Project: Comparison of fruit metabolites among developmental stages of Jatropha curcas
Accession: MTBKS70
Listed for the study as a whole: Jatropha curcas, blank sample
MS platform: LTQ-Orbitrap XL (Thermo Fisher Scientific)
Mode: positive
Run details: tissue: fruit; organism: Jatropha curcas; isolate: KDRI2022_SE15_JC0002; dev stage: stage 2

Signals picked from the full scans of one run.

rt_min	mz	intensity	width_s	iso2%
14.94	316.186	1.3e5	28	-
14.94	1119.725	9.4e4	126	-
14.94	461.260	9.0e4	7	-
14.94	501.764	9.0e4	7	-
14.94	260.160	8.6e4	9	-
14.94	251.034	7.2e4	63	-
14.98	188.037	3.5e5	9	-
14.98	359.061	2.7e5	24	-
14.98	247.111	1.9e5	17	-
14.98	176.032	8.8e4	57	-
14.98	411.700	8.8e4	30	-
14.98	286.176	8.3e4	28	-
14.98	194.139	7.2e4	5	-
15.00	815.093	1.1e5	13	-
15.00	360.213	9.7e4	9	-
15.00	843.125	7.5e4	19	-
15.03	850.130	4.1e5	15	13
15.03	368.229	8.7e4	9	-
15.03	758.207	8.1e4	9	-
15.07	242.100	2.1e5	9	-
15.07	227.102	1.2e5	9	-
15.07	220.123	8.0e4	8	-
15.07	158.035	7.6e4	9	-
15.07	310.139	6.8e4	9	-
15.10	177.034	4.9e5	43	-
15.10	290.081	2.7e5	9	-
15.10	657.806	2.0e5	8	-
15.10	328.160	1.8e5	8	-
15.10	276.155	1.7e5	9	-
15.10	1118.722	1.5e5	122	-
15.10	145.086	1.2e5	13	-
15.10	150.049	1.1e5	9	-
15.10	258.074	9.7e4	8	-
15.10	311.133	7.5e4	8	-
15.10	163.096	6.8e4	9	-
15.10	265.175	6.6e4	8	-
15.13	261.144	1.6e5	9	-
15.16	247.129	2.8e5	9	-
15.16	279.134	2.6e5	11	-
15.16	332.218	1.7e5	11	-
15.16	346.197	1.6e5	8	-
15.16	385.112	9.5e4	8	-
15.16	298.149	8.8e4	9	-
15.19	306.166	2.3e5	8	-
15.19	504.229	1.2e5	9	-
15.19	146.117	8.7e4	9	-
15.19	272.160	6.7e4	22	-
15.22	242.084	1.8e5	8	-
15.22	223.107	1.6e5	9	-
15.25	344.181	1.3e5	13	-
15.25	318.166	1.3e5	10	-
15.25	333.081	8.7e4	10	-
15.25	158.117	7.6e4	10	-
15.25	206.531	6.4e4	10	-
15.29	816.218	1.5e5	11	-
15.29	467.081	1.2e5	13	-
15.29	245.065	1.1e5	10	-
15.29	361.171	8.0e4	9	-
15.29	317.182	6.6e4	10	-
15.32	485.092	3.4e5	9	-
15.32	281.149	2.6e5	9	-
15.32	637.139	1.7e5	9	-
15.32	799.192	8.6e4	11	-
15.35	836.115	4.9e5	104	-
15.35	347.192	1.1e5	9	-
15.35	392.155	7.6e4	7	-
15.35	201.993	7.2e4	59	-
15.38	134.987	1.6e5	241	-
15.38	377.071	1.5e5	15	-
15.38	394.097	1.5e5	15	-
15.38	360.132	1.3e5	9	-
15.38	288.191	1.2e5	9	-
15.41	420.114	1.1e5	7	-
15.44	350.144	1.5e5	8	-
15.44	171.065	1.0e5	11	-
15.44	359.228	7.9e4	11	-
15.47	761.213	2.5e5	9	10
15.47	132.102	8.5e4	11	-
15.47	743.202	8.5e4	9	-
15.47	304.150	7.1e4	9	-
15.47	144.065	6.7e4	30	-
15.47	778.239	6.4e4	9	-
15.51	244.039	4.1e5	11	-
15.51	307.060	2.6e5	8	-
15.51	115.039	2.1e5	9	-
15.51	263.070	2.1e5	11	-
15.51	133.049	1.2e5	9	-
15.51	349.107	1.2e5	9	-
15.51	360.212	1.1e5	9	-
15.51	221.023	1.1e5	11	-
15.51	262.050	1.0e5	11	-
15.51	388.218	7.9e4	8	-
15.51	289.049	7.8e4	8	-
15.51	227.995	7.3e4	11	-
15.51	334.160	6.5e4	9	-
15.51	529.196	6.3e4	8	-
15.54	146.117	1.3e5	11	-
15.54	333.647	1.2e5	7	-
15.54	203.013	9.1e4	11	-
15.54	127.028	7.9e4	11	-
15.54	615.191	6.8e4	9	-
15.57	242.024	1.5e5	9	-
15.57	327.071	7.1e4	7	-
15.57	541.614	6.3e4	23	-
15.60	121.122	6.5e5	19	-
15.60	801.077	4.9e5	79	12
15.60	783.067	3.6e5	59	-
15.60	297.060	3.2e5	11	-
15.60	302.207	1.7e5	8	-
15.60	508.771	9.2e4	8	-
15.60	279.049	7.8e4	9	-
15.60	332.218	6.6e4	21	-
15.63	850.130	5.5e5	13	10
15.63	127.039	2.6e5	187	-
15.63	324.534	2.2e5	8	-
15.63	499.071	2.1e5	70	-
15.63	254.087	1.5e5	9	-
15.63	481.061	1.3e5	85	-
15.63	333.176	9.4e4	9	-
15.63	478.239	7.3e4	8	-
15.63	317.181	7.2e4	11	-
15.63	481.203	7.1e4	8	-
15.63	765.056	6.2e4	106	-
15.66	177.034	4.1e5	15	-
15.66	158.081	1.9e5	19	-
15.70	315.071	5.1e5	10	-
15.70	231.170	4.0e5	10	-
15.70	837.118	1.8e5	102	-
15.70	290.171	1.7e5	8	-
15.70	502.118	1.7e5	10	-
15.70	304.186	1.0e5	8	-
15.70	334.160	9.9e4	10	-
15.70	328.321	8.0e4	81	-
15.70	184.618	7.9e4	6	-
15.73	229.154	6.7e5	19	-
15.73	536.203	1.9e5	8	-
15.73	320.181	1.3e5	10	-
15.73	102.034	8.6e4	17	-
15.76	375.187	2.5e5	10	-
15.76	819.415	8.4e4	191	-
15.76	274.176	8.2e4	8	-
15.76	373.244	6.3e4	8	-
15.79	243.134	3.1e5	10	-
15.79	318.202	1.3e5	8	-
15.79	298.055	8.1e4	10	-
15.82	121.122	6.0e5	23	-
15.82	294.636	1.3e5	10	-
15.82	246.145	1.1e5	8	-
15.86	307.081	2.5e5	8	-
15.86	276.155	2.0e5	9	-
15.86	160.133	1.6e5	9	-
15.86	271.060	1.3e5	9	-
15.86	496.203	1.3e5	8	-
15.86	741.202	1.1e5	9	-
15.86	151.039	8.0e4	11	-
15.86	235.176	7.1e4	30	-
15.86	708.141	6.4e4	8	-
15.89	177.034	4.7e5	15	-
15.89	180.136	7.2e4	8	-
15.92	346.197	5.3e5	9	-
15.92	376.171	8.7e4	9	-
15.92	310.139	7.5e4	11	-
15.95	540.612	4.2e5	229	-
15.95	342.213	2.4e5	9	-
15.95	235.144	2.1e5	9	-
15.95	761.213	1.9e5	11	-
15.95	260.160	1.5e5	9	-
15.95	254.087	1.2e5	9	-
15.95	179.013	9.7e4	59	-
15.95	1029.265	9.2e4	17	17
15.95	743.202	6.8e4	11	-
15.95	471.682	6.2e4	8	-
15.98	290.171	1.6e5	11	-
16.01	130.008	2.7e5	128	-
16.01	331.197	1.2e5	9	-
16.01	551.853	7.5e4	74	-
16.05	332.218	1.1e5	9	-
16.05	389.203	8.9e4	15	-
16.05	546.277	7.2e4	25	-
16.05	448.181	6.8e4	8	-
16.05	360.213	6.7e4	10	-
16.08	510.194	2.1e5	11	-
16.08	113.060	1.7e5	10	-
16.08	143.039	1.3e5	241	-
16.08	314.207	1.1e5	15	-
16.08	288.191	9.6e4	10	-
16.11	121.122	5.8e5	13	-
16.11	411.951	9.6e4	15	-
16.11	274.176	8.3e4	13	-
16.11	320.181	7.1e4	8	-
16.11	145.086	6.7e4	15	-
16.11	664.171	6.7e4	8	-
16.14	348.176	2.8e5	11	-
16.14	318.166	2.3e5	9	-
16.14	467.081	2.1e5	9	-
16.14	292.176	6.9e4	8	-
16.17	315.071	1.4e5	11	-
16.17	247.129	1.3e5	9	-
16.17	280.129	7.0e4	8	-
16.20	239.149	3.9e5	9	-
